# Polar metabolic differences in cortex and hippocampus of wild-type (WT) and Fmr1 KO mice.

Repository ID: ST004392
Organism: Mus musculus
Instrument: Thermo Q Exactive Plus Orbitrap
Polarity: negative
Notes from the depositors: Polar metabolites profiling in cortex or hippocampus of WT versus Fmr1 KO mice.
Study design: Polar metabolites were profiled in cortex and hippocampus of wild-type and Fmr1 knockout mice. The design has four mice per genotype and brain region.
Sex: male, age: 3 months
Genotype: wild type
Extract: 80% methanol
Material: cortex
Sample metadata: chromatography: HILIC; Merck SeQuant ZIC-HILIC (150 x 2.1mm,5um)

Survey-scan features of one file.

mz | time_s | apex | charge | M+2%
232.102 | 499 | 6.4e4 | - | -
220.146 | 499 | 5.1e4 | - | -
262.226 | 499 | 4.0e4 | - | -
324.087 | 499 | 3.8e4 | - | -
257.078 | 499 | 3.5e5 | 1 | -
378.105 | 499 | 1.3e5 | - | -
314.088 | 499 | 4.9e4 | - | -
265.148 | 499 | 3.9e4 | - | -
302.100 | 500 | 3.8e5 | 1 | -
206.030 | 500 | 3.1e5 | - | -
381.110 | 500 | 1.6e5 | - | -
124.051 | 500 | 1.3e5 | - | -
187.108 | 500 | 1.3e5 | - | -
364.091 | 500 | 1.3e5 | - | -
277.059 | 500 | 1.3e5 | - | -
96.968 | 500 | 9.9e4 | - | -
299.100 | 500 | 9.5e4 | - | -
302.055 | 500 | 8.8e4 | - | -
307.067 | 500 | 7.9e4 | - | -
294.029 | 500 | 7.5e4 | - | -
126.055 | 500 | 6.8e4 | - | -
347.025 | 500 | 5.4e4 | - | -
78.965 | 500 | 5.4e4 | - | -
253.050 | 500 | 4.6e4 | - | -
444.171 | 500 | 3.8e4 | - | -
247.039 | 500 | 2.1e5 | - | -
493.053 | 500 | 1.4e5 | 1 | -
602.141 | 500 | 4.7e4 | - | -
123.961 | 502 | 2.0e5 | - | -
298.024 | 502 | 1.5e5 | - | -
490.150 | 502 | 1.3e5 | - | -
183.040 | 502 | 1.0e5 | - | -
727.155 | 502 | 8.3e4 | - | -
110.035 | 502 | 7.7e4 | - | -
91.039 | 502 | 7.1e4 | - | -
259.057 | 502 | 6.6e4 | - | -
113.047 | 502 | 6.4e4 | - | -
107.024 | 502 | 4.9e4 | - | -
433.113 | 502 | 4.7e4 | - | -
233.066 | 502 | 4.3e4 | - | -
233.191 | 502 | 4.1e4 | - | -
313.113 | 502 | 1.5e5 | 1 | -
232.065 | 502 | 1.5e5 | - | -
511.161 | 502 | 8.6e4 | - | -
281.045 | 502 | 6.6e4 | - | -
308.032 | 502 | 3.9e4 | - | -
167.043 | 503 | 3.8e5 | - | -
365.135 | 503 | 3.6e5 | 1 | -
125.034 | 503 | 2.8e5 | - | -
316.034 | 503 | 2.6e5 | - | -
84.044 | 503 | 2.0e5 | - | -
788.120 | 503 | 1.9e5 | - | -
243.062 | 503 | 1.0e5 | - | -
372.054 | 503 | 1.0e5 | - | -
165.018 | 503 | 9.7e4 | - | -
427.114 | 503 | 8.7e4 | - | -
123.055 | 503 | 8.4e4 | - | -
105.045 | 503 | 8.3e4 | - | -
249.055 | 503 | 8.2e4 | - | -
128.047 | 503 | 6.6e4 | - | -
313.071 | 503 | 6.3e4 | - | -
380.092 | 503 | 6.1e4 | - | -
100.075 | 503 | 5.9e4 | - | -
438.116 | 503 | 5.3e4 | - | -
314.019 | 503 | 4.5e4 | - | -
292.046 | 503 | 4.5e4 | - | -
474.069 | 503 | 4.1e4 | - | -
536.067 | 503 | 3.9e4 | - | -
292.059 | 503 | 3.2e5 | 1 | 8
653.140 | 503 | 1.8e5 | 1 | -
636.175 | 503 | 8.6e4 | - | -
505.106 | 504 | 2.6e5 | 1 | 19
596.085 | 504 | 1.9e5 | 1 | -
253.002 | 504 | 1.7e5 | - | -
204.051 | 504 | 1.3e5 | - | -
234.991 | 504 | 1.3e5 | - | -
270.077 | 504 | 1.3e5 | - | -
82.028 | 504 | 1.2e5 | - | -
665.069 | 504 | 9.8e4 | 1 | -
182.045 | 504 | 8.2e4 | - | -
175.047 | 504 | 7.3e4 | - | -
254.034 | 504 | 6.0e4 | - | -
385.063 | 504 | 6.0e4 | - | -
235.170 | 504 | 4.4e4 | - | -
423.072 | 505 | 3.7e4 | - | -
630.121 | 506 | 3.0e5 | 1 | 22
721.101 | 506 | 2.2e5 | - | -
124.017 | 506 | 2.0e5 | - | -
99.044 | 506 | 1.8e5 | - | -
113.034 | 506 | 1.6e5 | - | -
357.027 | 506 | 7.8e4 | - | -
376.042 | 506 | 7.2e4 | - | -
374.053 | 506 | 7.2e4 | - | -
185.118 | 506 | 5.4e4 | - | -
319.048 | 506 | 4.8e4 | - | -
297.153 | 506 | 4.6e4 | - | -
373.057 | 506 | 4.2e4 | - | -
530.074 | 506 | 3.6e4 | - | -
308.024 | 506 | 3.6e4 | - | -
423.095 | 506 | 5.2e4 | - | -
417.061 | 506 | 4.0e4 | - | -
145.056 | 507 | 3.5e5 | - | -
163.999 | 507 | 1.2e5 | - | -
108.011 | 507 | 1.1e5 | - | -
273.042 | 507 | 6.0e4 | - | -
285.022 | 507 | 5.1e4 | - | -
272.008 | 507 | 4.8e4 | - | -
337.078 | 507 | 4.0e4 | - | -
314.066 | 507 | 3.8e4 | - | -
367.052 | 507 | 7.7e4 | - | -
71.012 | 509 | 3.8e5 | - | -
124.019 | 509 | 3.4e5 | - | -
175.013 | 509 | 2.9e5 | - | -
189.003 | 509 | 1.8e5 | - | -
378.073 | 509 | 1.5e5 | - | -
365.036 | 509 | 1.1e5 | - | -
278.998 | 510 | 2.9e5 | 1 | -
375.038 | 510 | 2.8e5 | - | -
174.999 | 510 | 2.8e5 | - | -
196.028 | 510 | 1.9e5 | - | -
251.026 | 510 | 1.9e5 | - | -
88.011 | 510 | 1.7e5 | - | -
250.020 | 510 | 1.4e5 | - | -
558.102 | 510 | 7.4e4 | - | -
371.083 | 510 | 6.1e4 | - | -
491.153 | 510 | 5.9e4 | - | -
174.949 | 511 | 3.3e5 | - | -
201.021 | 511 | 3.2e5 | - | -
80.964 | 511 | 3.0e5 | - | -
127.002 | 511 | 1.8e5 | - | -
545.036 | 511 | 8.3e4 | - | -
544.044 | 511 | 5.9e4 | - | -
396.019 | 511 | 5.7e4 | - | -
373.022 | 511 | 5.6e4 | - | -
220.146 | 511 | 5.2e4 | - | -
521.034 | 512 | 1.4e5 | - | -
396.006 | 512 | 1.1e5 | - | -
549.062 | 512 | 6.1e4 | - | -
646.049 | 512 | 4.4e4 | - | -
670.053 | 512 | 3.6e4 | - | -
97.149 | 513 | 1.4e5 | - | -
90.008 | 513 | 1.1e5 | - | -
390.049 | 513 | 9.6e4 | - | -
81.960 | 513 | 8.0e4 | - | -
543.042 | 513 | 3.6e5 | - | -
375.002 | 513 | 1.3e5 | 1 | -
627.064 | 513 | 7.2e4 | - | -
503.043 | 513 | 6.7e4 | - | -
684.114 | 513 | 4.6e4 | - | -
628.059 | 513 | 4.4e4 | - | -
127.005 | 514 | 3.2e5 | - | -
556.106 | 514 | 2.0e5 | - | -
668.056 | 514 | 1.9e5 | 1 | -
376.032 | 514 | 1.9e5 | - | -
418.027 | 514 | 1.4e5 | - | -
425.054 | 514 | 1.1e5 | - | -
80.955 | 514 | 1.1e5 | - | -
429.956 | 514 | 5.7e4 | - | -
322.021 | 514 | 1.4e5 | - | -
411.983 | 514 | 7.3e4 | - | -
806.136 | 516 | 2.6e5 | - | -
311.169 | 516 | 2.4e5 | - | -
286.978 | 516 | 1.2e5 | - | -
339.199 | 516 | 9.9e4 | - | -
278.002 | 516 | 9.5e4 | - | -
273.000 | 516 | 9.4e4 | - | -
267.233 | 516 | 8.5e4 | - | -
557.103 | 516 | 1.0e5 | - | -
351.076 | 517 | 2.9e5 | - | -
682.118 | 517 | 2.1e5 | 1 | -
175.002 | 517 | 1.6e5 | - | -
681.121 | 517 | 1.6e5 | - | -
548.045 | 517 | 6.0e4 | - | -
437.020 | 518 | 1.0e5 | - | -
235.170 | 518 | 8.1e4 | - | -
309.069 | 518 | 6.9e4 | - | -
226.102 | 520 | 1.8e5 | - | -
483.106 | 520 | 1.7e5 | - | -
391.033 | 520 | 1.1e5 | - | -
423.030 | 520 | 8.7e4 | 1 | -
578.088 | 520 | 8.2e4 | - | -
356.060 | 520 | 6.4e4 | - | -
383.104 | 520 | 5.4e4 | - | -
321.130 | 520 | 3.9e4 | - | -
143.107 | 521 | 3.9e5 | - | -
123.996 | 521 | 2.6e5 | - | -
159.066 | 521 | 2.0e5 | - | -
122.984 | 521 | 2.0e5 | - | -
303.033 | 521 | 1.2e5 | - | -
271.228 | 521 | 7.6e4 | - | -
361.996 | 521 | 6.6e4 | - | -
305.899 | 521 | 6.0e4 | - | -
647.160 | 522 | 9.0e4 | - | -
306.042 | 522 | 4.7e4 | - | -
126.030 | 523 | 2.0e5 | - | -
168.042 | 523 | 1.7e5 | - | -
293.043 | 523 | 1.7e5 | - | -
166.053 | 523 | 1.5e5 | - | -
114.055 | 523 | 1.1e5 | - | -
589.093 | 523 | 9.7e4 | - | -
